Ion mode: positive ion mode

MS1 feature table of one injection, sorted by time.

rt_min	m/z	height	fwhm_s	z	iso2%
3.32	102.014	4.3e1	13	-	-
3.32	283.179	3.7e1	2	-	-
3.34	467.073	1.0e2	4	-	-
3.34	417.156	3.1e1	4	-	-
3.34	518.088	3.1e1	3	-	-
3.35	184.116	1.1e2	3	-	-
3.35	209.058	9.0e1	3	-	-
3.35	368.104	7.4e1	4	-	-
3.35	942.195	6.7e1	3	-	-
3.35	401.108	6.4e1	4	-	-
3.35	996.106	5.8e1	3	-	-
3.35	754.099	4.3e1	3	-	-
3.35	391.100	3.7e1	2	-	-
3.35	351.099	3.7e1	4	-	-
3.35	501.987	3.6e1	4	-	-
3.35	573.168	3.5e1	3	-	-
3.35	898.146	3.4e1	2	-	-
3.35	745.121	3.2e1	3	-	-
3.36	871.109	9.8e1	2	-	-
3.36	336.119	7.1e1	4	-	-
3.36	239.049	6.6e1	2	-	-
3.36	189.051	6.0e1	3	-	-
3.36	665.043	4.7e1	3	-	-
3.36	623.186	4.5e1	2	-	-
3.36	951.067	4.3e1	4	-	-
3.36	185.125	4.2e1	3	-	-
3.36	352.091	4.2e1	4	-	-
3.36	138.131	3.9e1	3	-	-
3.36	487.016	3.8e1	5	-	-
3.36	174.041	3.7e1	5	-	-
3.36	162.046	3.6e1	4	-	-
3.37	449.072	8.3e1	3	1	-
3.42	225.078	1.1e2	2	-	-
3.42	404.157	6.9e1	2	-	-
3.43	440.041	8.8e1	3	-	-
3.43	441.052	4.3e1	3	-	-
3.46	102.016	4.4e1	20	-	-
3.48	369.121	6.6e1	6	-	-
3.55	141.961	7.9e1	49	-	-
3.55	757.228	4.4e1	3	-	-
3.58	113.023	3.1e1	3	-	-
3.59	102.013	3.5e1	5	-	-
3.62	277.168	1.1e2	2	-	-
3.69	369.123	1.0e2	3	-	-
3.70	154.993	4.3e1	15	-	-
3.70	110.019	3.1e1	61	-	-
3.71	353.137	4.8e1	3	-	-
3.74	380.078	7.5e1	3	-	-
3.74	649.090	3.8e1	3	-	-
3.74	357.121	3.4e1	3	-	-
3.74	102.013	3.2e1	4	-	-
3.75	440.149	8.6e1	3	-	-
3.75	210.062	6.2e1	4	-	-
3.75	372.116	4.7e1	5	-	-
3.75	836.105	3.7e1	2	-	-
3.75	176.060	7.1e1	4	-	-
3.76	160.083	4.1e1	4	-	-
3.79	111.983	3.2e1	3	-	-
3.80	521.204	3.0e1	3	-	-
3.82	398.186	5.4e1	3	-	-
3.83	425.088	1.2e2	3	-	-
3.83	175.042	9.9e1	3	-	-
3.83	233.085	8.7e1	4	-	-
3.83	608.146	8.5e1	2	-	-
3.83	1059.256	7.1e1	2	1	-
3.83	378.026	6.2e1	2	-	-
3.83	209.071	5.7e1	2	-	-
3.83	373.122	5.5e1	3	-	-
3.83	800.212	5.3e1	2	2	-
3.83	448.052	5.1e1	4	-	-
3.83	328.033	4.9e1	3	-	-
3.83	549.185	4.8e1	3	-	-
3.83	459.062	3.1e1	3	-	-
3.84	409.115	1.1e2	4	-	-
3.84	773.235	5.7e1	4	-	-
3.84	154.985	3.1e1	3	-	-
3.87	877.207	7.4e1	2	-	-
3.87	403.120	3.4e1	7	-	-
3.88	238.077	8.1e1	3	-	-
3.88	423.085	7.9e1	3	-	-
3.88	382.102	4.8e1	4	-	-
3.88	398.119	4.3e1	3	-	-
3.88	269.066	3.7e1	3	-	-
3.88	177.080	3.2e1	3	-	-
3.91	193.130	4.8e1	2	1	-
3.93	130.010	5.9e1	52	-	-
3.94	111.983	3.4e1	5	-	-
3.96	373.129	4.7e1	4	-	-
3.97	411.091	9.4e1	3	-	-
3.97	386.126	5.2e1	3	-	-
3.97	425.087	1.1e2	3	-	-
3.97	433.119	7.3e1	4	-	-
3.97	224.070	7.3e1	4	-	-
3.97	409.109	6.8e1	5	-	-
3.97	611.166	6.2e1	3	-	-
3.97	595.170	5.3e1	4	-	-
3.97	1197.275	4.4e1	3	-	-
3.98	810.139	1.0e2	3	-	-
3.98	811.147	9.9e1	3	-	-
3.98	441.048	9.4e1	4	-	-
3.98	433.114	8.2e1	4	-	-
3.98	409.116	7.7e1	4	-	-
3.98	333.040	3.5e1	4	-	-
3.98	369.109	3.3e1	3	-	-
3.99	530.224	8.7e1	3	-	-
4.02	225.150	3.9e1	4	-	-
4.03	355.120	3.9e1	7	-	-
4.04	130.968	9.9e1	62	-	-
4.07	154.995	3.3e1	10	-	-
4.08	158.004	1.1e2	34	-	-
4.08	111.988	3.5e1	6	-	-
4.11	758.226	4.5e1	3	-	-
4.16	207.069	5.5e1	4	-	-
4.16	1346.383	3.9e1	3	-	-
4.17	354.124	5.0e1	3	-	-
4.19	193.056	5.3e1	4	-	-
4.19	154.990	3.7e1	4	-	-
4.21	476.307	4.6e1	4	-	-
4.21	484.184	3.6e1	4	-	-
4.24	102.015	5.3e1	45	-	-
4.25	648.086	5.9e1	3	1	-
4.27	127.040	8.5e1	4	-	-
4.27	231.051	7.4e1	4	-	-
4.27	698.175	6.2e1	4	-	-
4.28	377.052	6.4e1	4	-	-
4.28	376.049	6.0e1	4	-	-
4.28	345.123	3.2e1	4	-	-
4.30	449.110	4.7e1	4	-	-
4.30	111.980	3.5e1	9	-	-
4.33	237.191	7.5e1	3	-	-
4.34	235.558	8.4e1	3	-	-
4.35	154.992	3.9e1	10	-	-
4.36	741.232	9.0e1	4	1	17
4.36	575.185	7.5e1	3	1	-
4.37	520.332	3.5e1	3	-	-
4.38	369.195	4.4e1	3	-	-
4.39	207.140	5.9e1	2	-	-
4.40	443.298	8.0e1	3	-	-
4.41	443.293	5.8e1	5	-	-
4.41	111.983	3.1e1	5	-	-
4.43	154.987	4.1e1	3	-	-
4.43	512.212	4.1e1	2	-	-
4.47	130.066	9.1e1	4	-	-
4.47	423.061	9.0e1	2	-	-
4.47	421.024	7.4e1	3	-	-
4.47	422.027	3.4e1	3	-	-
4.47	453.046	3.3e1	4	-	-
4.47	208.081	7.2e1	4	-	-
4.47	130.010	6.7e1	40	-	-
4.47	412.219	6.0e1	4	-	-
4.47	370.136	4.5e1	3	-	-
4.47	514.221	3.3e1	3	-	-
4.48	205.044	3.8e1	4	-	-
4.52	158.004	1.1e2	19	-	-
4.52	186.956	6.7e1	5	-	-
4.52	186.959	7.8e1	75	-	-
4.52	154.990	4.2e1	17	-	-
4.53	141.961	8.0e1	38	1	-
4.55	441.124	6.8e1	4	-	-
4.55	165.129	4.7e1	4	1	-
4.55	741.233	4.3e1	4	-	-
4.55	189.130	3.8e1	4	-	-
4.56	225.151	1.1e2	5	-	-
4.57	336.143	3.4e1	3	-	-
4.60	435.126	6.1e1	3	-	-
4.61	632.089	7.7e1	3	1	-
4.61	674.129	4.9e1	3	-	-
4.61	287.054	3.1e1	4	-	-
4.62	528.066	7.6e1	3	-	-
4.62	582.173	3.3e1	3	-	-
4.66	503.190	6.3e1	5	1	-
4.69	219.103	6.7e1	3	-	-
4.73	374.145	5.8e1	5	-	-
4.75	111.983	3.3e1	8	-	-
4.78	123.047	3.5e1	5	-	-
4.79	450.201	9.9e1	4	1	-
4.79	457.113	9.6e1	5	1	-
4.79	443.128	4.7e1	4	-	-
4.79	454.062	3.2e1	4	-	-
4.79	155.072	9.0e1	4	1	-
4.79	473.077	6.1e1	3	-	-
4.79	154.993	3.5e1	3	-	-
4.79	147.047	3.4e1	5	-	-
4.80	188.114	5.5e1	3	-	-
4.80	355.121	5.1e1	4	-	-
4.80	325.108	4.5e1	4	-	-
4.85	182.979	3.3e1	7	-	-
4.88	512.209	1.1e2	4	-	-
4.88	426.166	8.6e1	4	-	-
4.89	619.081	7.9e1	3	1	-
4.89	351.017	7.0e1	6	-	-
4.89	359.117	6.8e1	3	-	-
4.89	1019.241	6.5e1	3	-	-
4.90	700.162	1.1e2	3	-	-
4.90	412.012	8.4e1	5	-	-
4.90	1060.174	8.1e1	4	1	-
4.90	1413.257	8.1e1	3	-	-
4.90	373.080	7.9e1	5	-	-
4.90	682.168	7.2e1	3	1	-
4.90	1399.243	6.7e1	4	-	-
